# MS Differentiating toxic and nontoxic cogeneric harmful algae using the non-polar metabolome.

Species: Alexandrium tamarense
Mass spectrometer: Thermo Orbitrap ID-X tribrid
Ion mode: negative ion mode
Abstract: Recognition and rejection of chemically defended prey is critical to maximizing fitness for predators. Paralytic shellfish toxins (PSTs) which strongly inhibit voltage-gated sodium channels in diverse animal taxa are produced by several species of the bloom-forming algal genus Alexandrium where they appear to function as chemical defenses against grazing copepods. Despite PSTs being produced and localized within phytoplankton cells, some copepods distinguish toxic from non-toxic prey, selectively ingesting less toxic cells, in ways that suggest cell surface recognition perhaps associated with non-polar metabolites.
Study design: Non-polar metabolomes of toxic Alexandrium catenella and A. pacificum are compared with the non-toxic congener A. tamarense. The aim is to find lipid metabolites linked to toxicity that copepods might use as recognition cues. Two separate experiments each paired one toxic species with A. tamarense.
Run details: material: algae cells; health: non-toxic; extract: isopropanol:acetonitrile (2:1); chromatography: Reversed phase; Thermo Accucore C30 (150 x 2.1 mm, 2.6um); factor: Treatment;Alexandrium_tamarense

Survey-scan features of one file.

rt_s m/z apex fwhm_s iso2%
141 439.380 2.3e5 8 -
141 941.539 1.8e5 4 -
141 980.571 1.6e5 8 -
141 747.289 1.2e5 2 -
141 854.564 1.2e5 6 -
141 657.404 1.1e5 4 -
141 455.386 1.0e5 5 -
141 473.005 1.0e5 19 -
141 952.616 1.0e5 3 -
141 626.336 9.6e4 4 -
141 777.447 9.4e4 6 -
141 209.004 9.3e4 13 -
141 909.578 9.2e4 20 -
141 358.994 8.6e4 39 -
141 218.989 8.6e4 38 -
141 895.510 8.5e4 4 -
141 965.542 8.0e4 4 -
141 351.008 8.0e4 24 -
141 895.544 5.0e5 8 -
141 954.632 4.6e5 4 -
141 404.271 9.0e4 4 -
141 244.986 8.7e4 4 -
141 200.859 8.3e4 4 -
141 268.986 8.1e4 6 -
141 501.000 8.0e4 4 -
142 915.558 3.9e5 4 -
142 890.564 2.9e5 9 -
142 867.512 1.0e5 6 -
142 849.556 8.9e4 8 -
142 940.580 5.0e5 4 -
142 1002.616 2.8e5 4 -
142 377.268 2.3e5 3 -
142 421.275 2.0e5 3 -
142 497.349 9.5e4 6 -
142 857.496 8.6e4 6 -
142 435.007 8.0e4 16 -
143 349.241 3.8e5 3 -
143 859.452 3.2e5 3 30
143 979.567 3.2e5 8 -
143 156.981 2.8e5 11 -
